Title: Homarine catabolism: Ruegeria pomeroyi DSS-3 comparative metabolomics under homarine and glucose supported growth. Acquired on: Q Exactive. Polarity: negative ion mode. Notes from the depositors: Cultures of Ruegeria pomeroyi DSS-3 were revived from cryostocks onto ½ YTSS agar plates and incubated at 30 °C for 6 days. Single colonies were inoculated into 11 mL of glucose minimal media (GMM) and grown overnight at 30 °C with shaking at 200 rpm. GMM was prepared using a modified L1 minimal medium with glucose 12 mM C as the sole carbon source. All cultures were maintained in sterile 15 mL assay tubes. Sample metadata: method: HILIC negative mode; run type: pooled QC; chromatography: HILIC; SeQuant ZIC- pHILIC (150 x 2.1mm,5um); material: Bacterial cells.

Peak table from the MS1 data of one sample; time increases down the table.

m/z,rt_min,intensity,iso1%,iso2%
72.9918,5.43,4.5e4,-,-
161.0458,5.48,9.7e4,-,-
172.0619,5.48,9.6e4,-,-
202.0725,5.48,9.6e4,-,-
190.0727,5.48,7.7e4,-,-
216.0884,5.48,6.8e4,-,-
214.0812,5.49,1.3e5,-,-
310.9016,5.49,4.8e4,-,-
78.9656,5.51,6.0e4,-,-
184.0620,5.51,5.7e4,-,-
85.9983,5.51,5.2e4,-,-
118.0034,5.51,4.0e4,-,-
84.0271,5.51,4.0e4,-,-
196.0621,5.51,3.3e4,-,-
221.1542,5.52,1.1e5,-,-
116.9296,5.52,3.4e4,-,-
61.0007,5.54,2.7e5,-,-
76.9867,5.54,1.2e5,-,-
311.1685,5.54,8.5e4,-,-
195.9052,5.56,4.7e4,-,-
87.0187,5.56,4.7e4,-,-
232.9241,5.57,8.7e4,-,-
265.1571,5.57,5.2e4,-,-
166.9565,5.57,4.7e4,-,-
85.0395,5.57,4.1e4,-,-
61.0269,5.59,6.2e4,-,-
107.0368,5.59,4.3e4,-,-
203.0931,5.59,4.3e4,-,-
227.2675,5.60,3.9e4,-,-
78.9176,5.60,3.9e4,-,-
89.0132,5.62,4.3e4,-,-
95.9789,5.63,3.2e5,-,-
172.0619,5.63,1.1e5,-,-
339.1998,5.63,4.1e4,-,-
61.0134,5.63,4.1e4,-,-
80.9156,5.63,3.9e4,-,-
157.0510,5.66,2.1e5,-,-
162.0663,5.66,1.4e5,-,-
162.0775,5.66,1.0e5,-,-
90.0085,5.66,8.7e4,-,-
